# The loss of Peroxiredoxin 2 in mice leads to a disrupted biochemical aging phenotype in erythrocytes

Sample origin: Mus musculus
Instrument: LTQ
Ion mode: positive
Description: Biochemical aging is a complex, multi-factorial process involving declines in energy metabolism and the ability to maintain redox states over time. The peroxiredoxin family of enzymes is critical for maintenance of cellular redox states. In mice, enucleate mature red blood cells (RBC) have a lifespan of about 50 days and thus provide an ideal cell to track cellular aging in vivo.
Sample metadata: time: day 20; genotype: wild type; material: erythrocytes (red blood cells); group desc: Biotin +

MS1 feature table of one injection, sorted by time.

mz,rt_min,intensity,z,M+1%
247.1,1.26,2.0e4,-,-
146.1,1.26,1.5e4,-,-
205.1,1.27,3.2e4,-,-
203.1,1.27,2.8e4,-,-
233.3,1.27,1.1e4,-,-
382.1,1.27,7.6e3,-,-
344.1,1.27,4.4e4,1,22
121.2,1.27,2.8e4,-,-
134.2,1.27,1.0e4,-,-
352.2,1.27,9.2e3,-,-
204.1,1.28,2.0e4,-,-
160.1,1.28,1.2e4,-,-
366.1,1.28,9.4e3,-,-
221.1,1.29,8.0e3,-,-
605.8,1.29,6.3e3,-,-
145.1,1.29,2.4e4,-,-
276.2,1.29,2.3e4,1,21
242.1,1.29,1.0e4,-,-
278.3,1.29,9.0e3,-,-
470.1,1.30,3.7e4,1,23
238.0,1.30,9.0e3,-,-
237.1,1.30,8.2e3,-,-
556.1,1.31,1.8e4,1,27
235.1,1.31,1.2e4,-,-
578.9,1.31,1.2e4,-,-
191.1,1.31,1.0e4,-,-
279.0,1.32,3.8e4,-,-
336.1,1.32,1.5e4,-,-
259.2,1.32,8.5e3,-,-
274.1,1.32,3.1e4,1,19
162.1,1.32,1.4e4,-,-
206.1,1.32,1.3e4,-,-
424.1,1.32,1.0e4,1,31
314.1,1.32,1.0e4,-,-
230.1,1.32,8.4e3,-,-
165.0,1.33,2.2e4,-,-
385.2,1.33,1.2e4,-,-
218.1,1.33,1.2e4,-,-
260.0,1.33,1.0e4,-,-
410.2,1.33,9.7e3,-,-
241.1,1.33,9.3e3,-,-
228.1,1.33,7.2e3,-,-
315.0,1.33,6.3e3,-,-
476.9,1.34,1.7e4,-,-
246.1,1.34,1.4e4,-,-
413.2,1.34,7.1e3,1,44
292.0,1.34,3.9e4,1,15
503.8,1.34,2.9e4,1,20
379.8,1.34,1.9e4,-,-
381.0,1.34,1.5e4,-,-
409.4,1.34,1.4e4,-,-
355.9,1.34,1.3e4,-,-
299.2,1.34,1.1e4,-,-
319.2,1.34,8.0e3,-,-
404.3,1.34,7.9e3,-,-
355.0,1.35,3.0e4,-,-
666.0,1.35,2.7e4,1,22
334.9,1.35,1.6e4,-,-
397.1,1.35,1.3e4,-,-
579.7,1.35,1.3e4,-,-
415.5,1.35,1.3e4,-,-
392.8,1.35,1.1e4,-,-
581.1,1.35,8.9e3,-,-
704.8,1.36,5.4e4,-,-
182.1,1.36,3.5e4,-,-
320.1,1.36,2.9e4,1,15
336.8,1.36,2.7e4,1,33
392.1,1.36,1.7e4,-,-
370.4,1.36,1.6e4,-,-
339.0,1.36,1.1e4,-,-
311.1,1.36,1.1e4,-,-
284.2,1.36,9.4e3,-,-
421.4,1.36,8.6e3,-,-
382.3,1.36,7.8e3,-,-
446.0,1.36,7.0e3,-,-
357.1,1.36,6.9e3,-,-
359.4,1.36,2.9e4,-,-
199.0,1.38,3.8e4,-,-
411.5,1.38,9.3e3,-,-
380.1,1.39,3.3e4,1,16
178.1,1.39,2.1e4,-,-
258.1,1.39,6.3e3,-,-
388.1,1.39,4.2e4,-,-
775.2,1.39,1.6e4,1,40
262.2,1.39,1.5e4,-,-
329.2,1.39,1.4e4,-,-
230.1,1.39,9.8e3,-,-
428.1,1.39,9.0e3,1,23
234.0,1.40,4.7e4,1,25
394.4,1.40,2.6e4,-,-
238.1,1.40,1.5e4,-,-
220.0,1.40,1.1e4,-,-
267.1,1.40,7.2e3,-,-
328.1,1.41,2.9e4,-,-
278.3,1.41,1.2e4,-,-
226.1,1.41,1.2e4,-,-
250.1,1.41,7.0e3,-,-
221.1,1.42,9.0e3,-,-
218.1,1.42,4.8e4,1,25
180.1,1.42,3.9e4,-,-
205.1,1.42,2.7e4,-,-
202.0,1.42,2.4e4,-,-
232.0,1.42,1.5e4,-,-
362.1,1.42,1.5e4,-,-
190.1,1.42,1.5e4,-,-
425.2,1.42,8.3e3,1,30
271.1,1.43,8.3e3,-,-
240.1,1.43,8.3e3,-,-
366.2,1.43,7.8e3,-,-
583.8,1.43,7.4e3,-,-
142.2,1.43,6.8e3,-,-
322.1,1.44,3.4e4,-,-
198.0,1.44,3.0e4,-,-
183.1,1.44,2.0e4,-,-
233.2,1.44,1.9e4,-,-
118.1,1.44,1.5e4,-,-
329.8,1.45,1.8e4,-,-
268.2,1.45,1.5e4,-,-
141.2,1.45,1.3e4,-,-
134.1,1.45,1.1e4,-,-
264.0,1.45,6.4e3,-,-
126.2,1.46,2.3e4,-,-
411.2,1.46,9.6e3,-,-
365.1,1.46,7.2e3,-,-
122.2,1.46,1.0e4,-,-
409.2,1.46,6.5e3,-,-
526.9,1.46,6.2e3,-,-
228.1,1.47,8.3e3,-,-
121.1,1.48,3.8e4,-,-
366.2,1.49,1.4e4,1,32
157.1,1.50,3.5e4,-,-
241.0,1.50,2.9e4,-,-
283.0,1.50,2.8e4,-,-
222.0,1.50,1.9e4,-,-
303.0,1.50,1.7e4,-,-
296.9,1.50,1.5e4,-,-
447.0,1.50,1.1e4,-,-
302.1,1.50,1.0e4,-,-
315.0,1.50,1.0e4,-,-
306.1,1.50,9.8e3,-,-
445.0,1.50,8.8e3,-,-
536.1,1.50,8.2e3,-,-
351.1,1.50,7.3e3,-,-
316.0,1.50,7.2e3,-,-
353.1,1.50,6.8e3,-,-
590.0,1.51,1.9e4,1,59
368.0,1.51,1.9e4,-,-
285.1,1.51,1.5e4,-,-
248.1,1.51,1.5e4,-,-
304.0,1.51,1.4e4,-,-
322.1,1.51,1.4e4,-,-
298.2,1.51,1.2e4,-,-
327.2,1.51,1.1e4,-,-
536.9,1.51,1.1e4,-,-
412.6,1.51,8.9e3,-,-
249.0,1.51,8.4e3,-,-
332.9,1.51,8.3e3,-,-
350.4,1.51,7.9e3,-,-
373.1,1.51,7.2e3,-,-
437.4,1.51,6.6e3,-,-
266.0,1.51,3.0e4,-,-
402.4,1.51,2.2e4,-,-
290.9,1.51,1.7e4,-,-
259.1,1.51,1.1e4,-,-
471.2,1.51,1.1e4,-,-
301.1,1.51,1.0e4,-,-
293.1,1.51,7.3e3,-,-
336.0,1.53,1.4e4,-,-
380.1,1.54,4.4e4,-,-
265.1,1.55,7.6e3,-,-
273.3,1.55,6.2e3,-,-
444.2,1.56,1.2e4,-,-
254.1,1.56,6.9e3,-,-
378.1,1.56,6.7e3,-,-
335.1,1.56,6.2e3,-,-
487.7,1.56,1.8e4,-,-
669.2,1.56,1.6e4,1,33
284.2,1.58,6.7e3,-,-
205.1,1.59,2.8e4,-,-
278.3,1.59,1.4e4,-,-
204.1,1.61,2.7e4,-,-
162.1,1.62,1.6e4,-,-
207.1,1.62,1.2e4,-,-
226.1,1.62,1.2e4,-,-
221.1,1.62,8.4e3,-,-
323.2,1.64,3.1e4,-,-
336.9,1.65,2.9e4,1,20
302.1,1.65,8.9e3,-,-
352.1,1.66,2.3e4,1,22
350.0,1.66,6.6e3,-,-
188.0,1.68,1.6e4,-,-
144.1,1.68,1.4e4,-,-
134.2,1.71,2.4e4,-,-
209.2,1.71,2.4e4,-,-
117.1,1.71,1.7e4,-,-
461.1,1.71,6.3e3,-,-
118.1,1.72,1.5e4,-,-
253.1,1.72,7.6e3,-,-
240.1,1.73,2.2e4,-,-
422.1,1.73,1.2e4,1,31
